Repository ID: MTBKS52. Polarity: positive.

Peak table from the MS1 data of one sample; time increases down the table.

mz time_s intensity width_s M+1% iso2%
133.108 428 6.1e0 7 - -
110.526 428 5.1e0 5 - -
112.017 429 3.2e1 6 - -
199.996 429 5.1e0 5 - -
156.973 429 9.9e0 3 - -
303.889 429 6.1e0 3 - -
135.119 430 6.1e0 3 - -
111.989 430 2.1e1 5 - -
241.892 430 1.3e1 8 - -
155.000 431 3.3e1 6 - -
115.969 431 1.7e1 20 - -
114.970 431 1.2e1 6 - -
557.165 432 9.9e0 4 - -
135.123 432 8.2e0 3 - -
266.069 433 2.6e1 4 - -
186.959 433 2.4e1 4 - -
157.022 433 6.1e0 3 - -
182.989 433 3.8e1 8 - -
159.970 434 9.1e0 3 - -
659.143 434 7.1e0 5 - -
101.013 434 4.1e0 4 - -
184.994 435 8.1e0 5 - -
143.964 435 1.2e1 3 - -
142.970 436 1.1e1 4 - -
186.968 436 4.2e1 6 - -
528.171 436 2.3e1 3 - -
111.988 436 2.3e1 3 - -
171.993 436 1.2e1 3 - -
112.524 437 7.1e0 5 - -
135.082 437 4.1e0 3 - -
149.958 438 8.3e0 3 - -
213.896 438 4.1e0 4 - -
111.525 438 1.2e1 5 - -
182.990 439 3.5e1 5 - -
141.015 439 5.1e0 4 - -
185.993 439 1.6e1 5 - -
139.997 439 1.3e1 7 - -
165.997 440 9.8e0 4 - -
126.965 440 7.1e0 6 - -
186.964 441 4.0e1 8 - -
